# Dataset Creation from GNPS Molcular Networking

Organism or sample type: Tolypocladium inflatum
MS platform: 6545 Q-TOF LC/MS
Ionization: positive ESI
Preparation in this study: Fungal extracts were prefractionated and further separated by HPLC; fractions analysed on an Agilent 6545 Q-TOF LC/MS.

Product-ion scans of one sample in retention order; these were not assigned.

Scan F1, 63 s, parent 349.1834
91.0526 100
95.0866 37
116.0617 47
117.0321 32
214.0871 25
237.1615 33

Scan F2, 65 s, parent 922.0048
193.9510 26
309.9733 24
321.9286 5
342.9171 16
499.1622 7
565.9630 10
566.9687 4
677.9688 38
678.9480 31
789.9904 76
791.0004 3
826.0358 7
922.0046 100

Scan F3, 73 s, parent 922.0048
175.9877 22
250.9061 40
360.9319 19
391.9355 26
433.9449 25
556.6917 18
564.9426 25
565.9614 32
677.9680 36
687.6650 14
789.9806 65
790.9398 23
790.9883 22
922.0062 100

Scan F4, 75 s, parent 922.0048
545.9550 10
558.1172 7
677.9719 16
745.6373 4
922.0056 100

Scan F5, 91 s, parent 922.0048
502.1246 9
922.0063 100

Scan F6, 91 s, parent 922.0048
107.0106 11
166.0232 14
566.9539 7
678.9764 3
789.9843 6
820.6426 5
825.5532 4
866.1935 7
905.6298 3
922.0059 100

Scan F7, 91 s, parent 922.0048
134.9901 14
215.9982 10
238.9577 9
348.9718 27
350.9684 19
543.9351 8
561.1544 28
574.9954 28
655.9659 23
677.8043 7
677.9722 49
789.9912 26
810.9857 14
922.0104 100

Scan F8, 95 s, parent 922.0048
922.0089 100

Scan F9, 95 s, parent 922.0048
565.9599 11
679.0533 10
770.2519 31
869.5822 5
922.0095 100

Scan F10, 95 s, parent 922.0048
231.9477 66
321.9307 19
433.9389 8
456.6980 9
553.0093 12
565.9596 25
575.6968 21
655.9716 45
677.9761 70
678.1742 12
789.9971 33
822.6442 12
877.3446 21
922.0081 100

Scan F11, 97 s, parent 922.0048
111.9745 11
920.2661 2
922.0051 100

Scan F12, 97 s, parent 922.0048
230.9362 5
321.9292 47
322.7966 3
433.9561 9
543.9510 22
657.9687 24
677.9764 43
789.9780 15
791.0004 6
807.9889 4
922.0053 100

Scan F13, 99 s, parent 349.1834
113.0615 4
151.0724 21
205.0279 3
303.1577 3
332.1913 3
333.2071 11
349.1833 100

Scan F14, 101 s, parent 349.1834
95.0867 9
100.1119 6
133.0841 20
151.0737 4
177.1149 20
199.1149 10
261.1145 19
304.1165 34
304.8688 22
349.1816 100

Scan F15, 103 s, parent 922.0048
111.9749 18
149.9503 16
267.9939 11
321.9299 15
329.9782 8
433.9440 4
545.9515 8
565.9556 26
790.0038 5
905.4192 8
922.0079 100

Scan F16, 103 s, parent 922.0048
230.9679 27
250.9072 17
433.9376 10
565.9676 22
657.9644 17
789.9897 78
922.0074 100

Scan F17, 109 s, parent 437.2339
80.0544 90
89.0593 52
264.9525 17
324.8309 28
365.8037 18
379.1479 4
398.8426 16
437.2397 100

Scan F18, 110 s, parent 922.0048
111.9739 20
166.0232 7
236.9447 8
320.9138 13
321.9290 6
358.9332 6
433.9449 5
545.9576 5
635.9856 4
637.0456 5
657.9752 8
789.9835 37
807.9889 4
922.0087 100

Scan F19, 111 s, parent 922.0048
677.9581 6
922.0065 100

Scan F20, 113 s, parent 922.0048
455.0583 2
565.9648 5
809.6596 6
922.0095 100

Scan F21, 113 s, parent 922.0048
151.9909 20
167.9361 11
225.9290 13
248.9110 25
295.9124 33
515.2918 20
524.9567 11
592.0861 21
657.9601 21
677.9774 26
789.9858 23
790.9894 24
791.9978 20
922.0068 100

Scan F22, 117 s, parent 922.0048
921.9016 10
921.9622 5
922.0052 100
922.3784 6
922.4285 4

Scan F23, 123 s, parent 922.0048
195.9967 26
543.9634 3
565.9547 4
657.9756 14
677.9835 3
789.9745 3
922.0054 100

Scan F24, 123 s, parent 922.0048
96.0119 15
134.0190 15
134.0326 22
175.9880 24
238.9521 14
299.9234 10
453.9407 12
635.9747 5
658.9642 11
677.9833 37
732.8538 12
789.9891 22
790.9905 10
922.0066 100

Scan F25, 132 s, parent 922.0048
111.0428 20
789.9995 2
790.9885 3
817.2193 5
838.9904 3
922.0058 100

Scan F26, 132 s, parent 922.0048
167.9362 15
297.9277 19
341.9334 11
342.9232 13
387.0179 9
397.0132 18
543.9513 11
545.9492 20
677.9745 36
678.9802 23
698.9518 13
789.9899 10
790.9884 31
922.0048 100

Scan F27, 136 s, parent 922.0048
789.0694 9
826.9156 2
922.0057 100

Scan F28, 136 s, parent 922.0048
619.7371 11
619.7787 3
719.8734 2
789.9949 15
922.0086 100

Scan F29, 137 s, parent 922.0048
95.0083 13
229.9220 30
230.9276 19
320.9324 26
375.2015 29
433.9376 21
523.9626 26
565.9570 27
665.6146 17
677.9723 100
678.9794 68
789.9988 40
791.9872 37
922.0123 80

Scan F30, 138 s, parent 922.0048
159.6035 19
922.0067 100

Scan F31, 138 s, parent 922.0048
218.9683 6
433.9455 9
460.9860 10
493.1307 6
565.9733 6
678.9633 13
922.0109 100

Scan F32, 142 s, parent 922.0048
877.0411 12
911.8992 3
922.0084 100

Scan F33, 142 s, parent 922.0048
143.1160 10
236.9582 11
433.9379 12
565.9618 26
627.9834 18
789.9953 20
922.0161 100

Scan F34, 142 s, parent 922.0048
227.9438 14
321.9295 19
411.9432 14
433.9377 9
451.9503 18
570.9518 13
677.9761 5
678.3563 7
695.9925 22
769.9910 8
789.9854 10
790.9900 11
791.1381 6
922.0092 100

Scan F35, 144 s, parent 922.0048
676.5021 4
677.9764 5
789.9828 9
919.2108 10
922.0054 100

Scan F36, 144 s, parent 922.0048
167.9374 32
226.9132 19
229.9227 19
292.9164 11
331.9705 20
546.9623 14
565.9633 5
566.9391 13
657.9576 15
657.9987 4
677.9678 24
789.9921 78
841.4081 24
922.0090 100

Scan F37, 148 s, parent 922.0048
431.9420 7
474.8245 15
565.9632 6
637.9932 1
675.9784 4
677.9671 4
871.4686 5
922.0074 100

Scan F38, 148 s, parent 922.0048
123.9958 51
180.0400 12
236.9592 20
252.9256 18
278.9672 10
342.9163 15
453.9471 11
543.9531 18
570.9592 11
615.9536 13
656.6574 15
663.6210 31
789.9855 58
922.0074 100

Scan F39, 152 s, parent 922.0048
739.9458 10
790.6388 2
875.4242 9
922.0056 100

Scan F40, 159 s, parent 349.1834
70.0665 17
162.9134 16
214.9216 6
245.1531 29
267.1716 8
303.1871 11
305.1931 10
309.1085 7
322.1169 12
349.1827 100

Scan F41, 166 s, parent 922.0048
720.3521 3
789.9843 2
922.0090 100

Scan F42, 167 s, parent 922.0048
115.9880 13
721.1989 5
789.9843 7
901.2472 5
922.0038 100

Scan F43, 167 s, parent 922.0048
179.9950 33
248.9134 22
321.9297 57
431.9441 21
432.9504 29
433.9401 34
454.9319 25
548.9471 19
565.9620 48
675.9728 27
677.9836 17
789.9884 63
790.5020 19
922.0107 100

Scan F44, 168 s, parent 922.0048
167.9361 3
261.9016 5
677.9837 10
907.8060 6
920.1290 5
922.0085 100

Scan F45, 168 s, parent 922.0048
677.9777 19
789.9843 3
816.1092 7
922.0071 100

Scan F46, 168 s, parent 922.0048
175.9866 59
238.9556 41
339.9380 28
389.9327 17
433.9376 22
453.9471 19
468.9960 16
546.1824 12
655.9639 21
677.9864 45
789.9847 52
790.9811 63
791.9878 21
922.0089 100

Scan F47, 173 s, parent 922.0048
112.0867 8
616.7215 3
678.2024 4
757.2678 9
922.0115 100

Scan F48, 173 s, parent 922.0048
90.0129 17
175.9847 14
176.9899 28
299.9213 4
319.9312 19
321.9265 31
453.9513 10
545.9594 5
565.9642 29
675.9792 24
677.9783 19
789.9909 27
901.9859 11
922.0033 100

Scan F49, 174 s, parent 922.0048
677.9671 3
724.7117 29
922.0049 100

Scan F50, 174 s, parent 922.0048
173.9697 11
429.1155 9
451.9504 55
454.9332 23
462.1652 13
563.9561 18
565.9636 74
566.9559 29
675.9647 12
677.9683 12
678.9796 9
789.9921 36
790.9839 28
922.0094 100

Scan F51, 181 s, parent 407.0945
223.1558 19
235.0962 26
287.1414 49
294.8854 23
322.8275 6
326.8839 45
407.0914 100

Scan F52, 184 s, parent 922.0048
879.4062 4
922.0065 100

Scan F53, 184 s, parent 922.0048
154.0867 10
225.0051 8
229.9240 5
256.9634 28
259.9305 7
321.9235 34
523.9577 4
525.9482 4
565.9636 11
675.9780 8
677.9713 20
679.2617 11
789.9905 22
922.0056 100

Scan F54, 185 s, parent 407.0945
195.0295 4
236.1353 12
272.1253 38
288.1482 12
322.1789 9
407.0951 100

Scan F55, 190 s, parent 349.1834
149.1313 18
195.0611 3
197.1327 21
227.1433 13
258.1902 7
265.1005 8
267.1744 7
270.8672 15
284.8373 2
287.1994 8
297.1835 2
331.1850 8
333.2054 4
349.1837 100

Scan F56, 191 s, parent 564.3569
89.0583 100

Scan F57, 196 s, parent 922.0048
158.9622 11
429.1550 11
545.9550 13
588.7152 4
677.9787 17
678.0203 2
789.2421 10
809.1743 10
922.0080 100

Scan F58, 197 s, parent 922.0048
55.0541 57
65.0222 40
412.9490 37
433.9384 22
535.8177 31
565.9551 50
640.9189 11
657.9721 17
677.9733 67
678.9537 14
773.1743 16
789.9849 47
807.9889 36
922.0100 100

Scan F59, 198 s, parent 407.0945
153.0558 38
189.0322 75
263.0905 35
322.9017 53
343.1880 82
349.1813 45
360.8813 7
375.1602 19
391.1923 75
407.0946 100

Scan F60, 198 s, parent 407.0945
58.0423 60
71.0503 100
89.0616 59
98.0331 27
107.0103 9
142.9364 23
159.0775 33
273.1488 58
